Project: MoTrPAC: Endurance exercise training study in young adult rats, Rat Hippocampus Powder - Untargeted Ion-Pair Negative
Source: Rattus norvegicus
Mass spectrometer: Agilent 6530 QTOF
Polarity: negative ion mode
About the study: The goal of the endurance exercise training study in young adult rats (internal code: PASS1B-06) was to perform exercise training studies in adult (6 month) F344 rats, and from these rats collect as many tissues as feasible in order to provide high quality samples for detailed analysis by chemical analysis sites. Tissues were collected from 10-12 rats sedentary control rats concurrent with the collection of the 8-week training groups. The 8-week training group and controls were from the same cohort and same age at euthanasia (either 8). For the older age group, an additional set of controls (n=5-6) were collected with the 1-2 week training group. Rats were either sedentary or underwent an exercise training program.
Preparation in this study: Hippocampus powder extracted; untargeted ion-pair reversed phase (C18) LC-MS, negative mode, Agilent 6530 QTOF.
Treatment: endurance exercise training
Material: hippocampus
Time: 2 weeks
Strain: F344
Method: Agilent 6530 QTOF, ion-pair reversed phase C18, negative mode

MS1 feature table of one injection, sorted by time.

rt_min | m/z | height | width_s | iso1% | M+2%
13.60 | 821.052 | 2.8e3 | 15 | - | -
13.60 | 751.040 | 2.8e3 | 38 | - | -
13.60 | 783.050 | 2.8e3 | 29 | - | -
13.60 | 763.044 | 2.7e3 | 43 | - | -
13.60 | 781.049 | 2.7e3 | 37 | - | -
13.60 | 669.023 | 2.6e3 | 28 | 46 | -
13.60 | 725.037 | 2.6e3 | 18 | - | -
13.60 | 797.047 | 2.6e3 | 48 | - | -
13.60 | 825.051 | 2.6e3 | 50 | - | -
13.60 | 815.053 | 2.5e3 | 27 | - | -
13.60 | 769.047 | 2.5e3 | 14 | - | -
13.60 | 675.036 | 2.5e3 | 30 | - | -
13.60 | 805.051 | 2.5e3 | 41 | - | -
13.60 | 717.036 | 2.4e3 | 34 | - | -
13.60 | 647.032 | 2.3e3 | 42 | - | -
13.60 | 867.055 | 2.3e3 | 44 | - | -
13.60 | 649.024 | 2.3e3 | 20 | - | -
13.60 | 749.045 | 2.3e3 | 44 | - | -
13.60 | 699.031 | 2.2e3 | 12 | - | -
13.60 | 851.054 | 2.0e3 | 58 | - | -
13.60 | 873.061 | 1.9e3 | 31 | - | -
13.60 | 708.048 | 1.9e3 | 25 | - | -
13.60 | 746.045 | 1.8e3 | 34 | - | -
13.60 | 722.047 | 1.8e3 | 24 | - | -
13.60 | 587.021 | 1.7e3 | 24 | - | -
13.60 | 748.048 | 1.7e3 | 46 | - | -
13.60 | 838.051 | 1.7e3 | 23 | - | -
13.60 | 688.036 | 1.6e3 | 19 | - | -
13.60 | 764.061 | 1.6e3 | 8 | - | -
13.60 | 714.036 | 1.4e3 | 23 | - | -
13.60 | 915.071 | 1.3e3 | 27 | - | -
13.60 | 912.062 | 1.2e3 | 14 | - | -
13.60 | 924.075 | 1.1e3 | 27 | - | -
13.60 | 589.019 | 1.1e3 | 7 | - | -
13.61 | 759.040 | 3.4e3 | 29 | - | -
13.61 | 715.034 | 2.8e3 | 22 | - | -
13.61 | 743.044 | 2.6e3 | 24 | - | -
13.61 | 829.060 | 2.5e3 | 16 | - | -
13.61 | 813.049 | 2.2e3 | 29 | 63 | -
13.61 | 859.053 | 1.8e3 | 6 | 73 | -
13.61 | 836.050 | 1.6e3 | 30 | - | -
13.61 | 702.044 | 1.5e3 | 37 | - | -
13.61 | 611.029 | 1.5e3 | 5 | - | -
13.61 | 666.038 | 1.4e3 | 25 | - | -
13.61 | 596.005 | 1.2e3 | 12 | - | -
13.61 | 931.067 | 1.1e3 | 23 | - | -
13.63 | 765.041 | 3.3e3 | 44 | - | -
13.63 | 733.037 | 3.1e3 | 44 | - | -
13.63 | 683.036 | 2.8e3 | 28 | - | -
13.63 | 785.047 | 2.7e3 | 44 | - | -
13.63 | 657.032 | 2.1e3 | 30 | - | -
13.63 | 794.045 | 2.0e3 | 12 | - | -
13.63 | 953.045 | 1.9e3 | 68 | - | -
13.63 | 728.045 | 1.9e3 | 22 | - | -
13.63 | 790.052 | 1.8e3 | 39 | - | -
13.63 | 768.052 | 1.7e3 | 35 | - | -
13.63 | 864.066 | 1.4e3 | 14 | - | -
13.63 | 638.027 | 1.4e3 | 14 | - | -
13.63 | 581.020 | 1.1e3 | 11 | - | -
13.63 | 908.050 | 1.1e3 | 18 | - | -
13.63 | 906.078 | 1.1e3 | 17 | - | -
13.63 | 554.007 | 1.0e3 | 31 | - | -
13.65 | 445.199 | 3.4e3 | 6 | - | -
13.65 | 707.038 | 2.7e3 | 43 | - | -
13.65 | 809.045 | 2.7e3 | 38 | - | -
13.65 | 868.064 | 2.6e3 | 53 | - | -
13.65 | 803.047 | 2.6e3 | 26 | - | -
13.65 | 761.051 | 2.4e3 | 12 | - | -
13.65 | 685.030 | 2.4e3 | 16 | - | -
13.65 | 792.048 | 1.9e3 | 12 | - | -
13.65 | 806.056 | 1.7e3 | 37 | - | -
13.65 | 893.056 | 1.5e3 | 9 | 82 | -
13.65 | 874.056 | 1.3e3 | 32 | - | -
13.65 | 618.012 | 1.3e3 | 9 | - | -
13.65 | 961.068 | 1.2e3 | 12 | - | -
13.65 | 628.037 | 1.1e3 | 10 | - | -
13.66 | 747.041 | 3.1e3 | 34 | - | -
13.66 | 757.042 | 3.0e3 | 45 | 53 | -
13.66 | 821.042 | 2.9e3 | 5 | 64 | -
13.66 | 771.046 | 2.7e3 | 36 | 65 | 99
13.66 | 843.053 | 2.3e3 | 42 | - | -
13.66 | 802.063 | 2.3e3 | 7 | - | -
13.66 | 679.044 | 2.2e3 | 6 | - | -
13.66 | 835.056 | 2.2e3 | 26 | - | -
13.66 | 631.023 | 2.0e3 | 12 | 57 | -
13.66 | 845.055 | 1.9e3 | 18 | 86 | -
13.66 | 887.064 | 1.9e3 | 21 | 68 | 85
13.66 | 828.064 | 1.8e3 | 13 | - | -
13.66 | 730.047 | 1.8e3 | 16 | - | -
13.66 | 812.047 | 1.7e3 | 22 | - | -
13.66 | 688.045 | 1.7e3 | 18 | - | -
13.66 | 838.064 | 1.7e3 | 11 | - | -
13.66 | 897.046 | 1.6e3 | 13 | - | -
13.66 | 617.016 | 1.6e3 | 20 | - | -
13.66 | 750.054 | 1.5e3 | 7 | - | -
13.66 | 1123.000 | 1.5e3 | 28 | - | -
13.66 | 696.037 | 1.5e3 | 33 | - | -
13.66 | 646.030 | 1.4e3 | 13 | - | -
13.66 | 444.162 | 1.4e3 | 5 | - | -
13.66 | 597.028 | 1.3e3 | 10 | - | -
13.66 | 904.068 | 1.3e3 | 23 | - | -
13.66 | 914.067 | 1.2e3 | 28 | - | -
13.66 | 430.293 | 1.2e3 | 5 | - | -
13.66 | 589.029 | 1.2e3 | 13 | - | -
13.66 | 876.059 | 1.2e3 | 29 | - | -
13.66 | 969.076 | 1.1e3 | 11 | - | -
13.66 | 910.071 | 1.0e3 | 15 | - | -
13.68 | 277.181 | 5.5e3 | 7 | - | -
13.68 | 362.158 | 3.7e3 | 7 | - | -
13.68 | 359.184 | 2.9e3 | 6 | - | -
13.68 | 719.028 | 2.5e3 | 24 | - | -
13.68 | 795.040 | 2.4e3 | 48 | - | -
13.68 | 691.045 | 2.2e3 | 4 | - | -
13.68 | 752.050 | 2.0e3 | 30 | - | -
13.68 | 716.042 | 1.9e3 | 33 | - | -
13.68 | 826.050 | 1.9e3 | 14 | - | -
13.68 | 866.065 | 1.8e3 | 43 | - | -
13.68 | 726.044 | 1.8e3 | 19 | - | -
13.68 | 766.055 | 1.6e3 | 8 | - | -
13.68 | 672.044 | 1.5e3 | 9 | - | -
13.68 | 724.048 | 1.4e3 | 22 | - | -
13.68 | 850.065 | 1.4e3 | 18 | - | -
13.68 | 880.074 | 1.3e3 | 10 | - | -
13.68 | 898.061 | 1.2e3 | 11 | - | -
13.68 | 945.081 | 1.1e3 | 7 | - | -
13.68 | 579.020 | 1.1e3 | 12 | - | -
13.70 | 721.039 | 2.5e3 | 56 | - | -
13.70 | 699.020 | 2.3e3 | 13 | - | -
13.70 | 683.029 | 2.2e3 | 17 | - | -
13.70 | 798.050 | 1.8e3 | 20 | - | -
13.70 | 744.038 | 1.8e3 | 16 | - | -
13.70 | 540.318 | 1.7e3 | 6 | - | -
13.70 | 871.066 | 1.7e3 | 10 | - | -
13.70 | 738.047 | 1.7e3 | 21 | - | -
13.70 | 762.053 | 1.6e3 | 19 | - | -
13.70 | 832.065 | 1.6e3 | 23 | - | -
13.70 | 1038.020 | 1.5e3 | 27 | - | -
13.70 | 784.061 | 1.5e3 | 18 | - | -
13.70 | 381.164 | 1.5e3 | 5 | - | -
13.70 | 682.044 | 1.5e3 | 11 | - | -
13.70 | 599.019 | 1.4e3 | 11 | - | -
13.70 | 890.068 | 1.3e3 | 16 | - | -
13.70 | 694.030 | 1.2e3 | 9 | - | -
13.70 | 626.025 | 1.2e3 | 12 | - | -
13.71 | 863.058 | 2.0e3 | 45 | 78 | -
13.71 | 875.075 | 1.9e3 | 10 | - | -
13.71 | 735.046 | 1.9e3 | 8 | - | -
13.71 | 689.025 | 1.7e3 | 8 | - | -
13.71 | 804.050 | 1.7e3 | 25 | - | -
13.71 | 808.050 | 1.7e3 | 19 | - | -
13.71 | 818.060 | 1.6e3 | 35 | - | -
13.71 | 756.050 | 1.5e3 | 44 | - | -
13.71 | 744.047 | 1.4e3 | 11 | - | -
13.71 | 820.068 | 1.4e3 | 17 | - | -
13.71 | 925.078 | 1.2e3 | 11 | - | -
13.73 | 571.854 | 3.9e3 | 68 | - | -
13.73 | 701.025 | 2.6e3 | 14 | - | -
13.73 | 859.061 | 2.0e3 | 15 | - | -
13.73 | 794.054 | 1.8e3 | 10 | - | -
13.73 | 820.055 | 1.7e3 | 30 | - | -
13.73 | 828.050 | 1.7e3 | 35 | - | -
13.73 | 858.063 | 1.7e3 | 16 | - | -
13.73 | 810.059 | 1.6e3 | 25 | - | -
13.73 | 732.055 | 1.5e3 | 7 | - | -
13.73 | 902.078 | 1.4e3 | 11 | - | -
13.73 | 678.024 | 1.3e3 | 10 | - | -
13.73 | 916.067 | 1.1e3 | 38 | - | -
13.75 | 757.525 | 3.0e3 | 4 | - | -
13.75 | 723.033 | 2.0e3 | 15 | - | -
13.75 | 816.062 | 1.7e3 | 8 | - | -
13.75 | 770.059 | 1.7e3 | 24 | - | -
13.75 | 774.044 | 1.7e3 | 5 | - | -
13.75 | 639.023 | 1.5e3 | 8 | - | -
13.75 | 800.058 | 1.5e3 | 23 | - | -
13.75 | 854.066 | 1.5e3 | 11 | - | -
13.75 | 706.045 | 1.4e3 | 9 | - | -
13.75 | 832.053 | 1.4e3 | 7 | - | -
13.75 | 886.065 | 1.4e3 | 33 | - | -
13.75 | 862.072 | 1.3e3 | 31 | - | -
13.75 | 684.041 | 1.2e3 | 9 | - | -
13.75 | 892.052 | 1.1e3 | 9 | - | -
13.75 | 896.071 | 1.1e3 | 22 | - | -
13.76 | 741.034 | 2.6e3 | 9 | 59 | -
13.76 | 796.497 | 2.2e3 | 7 | 63 | -
13.76 | 782.480 | 2.1e3 | 8 | 74 | -
13.76 | 788.054 | 1.7e3 | 26 | - | -
13.76 | 796.038 | 1.6e3 | 19 | - | -
13.76 | 782.042 | 1.5e3 | 10 | - | -
13.76 | 692.049 | 1.4e3 | 8 | - | -
13.76 | 655.024 | 1.4e3 | 6 | - | -
13.76 | 776.043 | 1.4e3 | 21 | - | -
13.76 | 925.646 | 1.2e3 | 5 | - | -
13.76 | 906.061 | 1.2e3 | 16 | - | -
13.76 | 824.063 | 1.2e3 | 24 | - | -
13.78 | 141.017 | 5.5e3 | 6 | - | -
13.78 | 525.343 | 3.8e3 | 7 | 44 | -
13.78 | 995.659 | 2.4e3 | 5 | - | -
13.78 | 848.060 | 1.9e3 | 15 | - | -
13.78 | 869.066 | 1.9e3 | 17 | - | -
13.78 | 804.527 | 1.8e3 | 6 | - | -
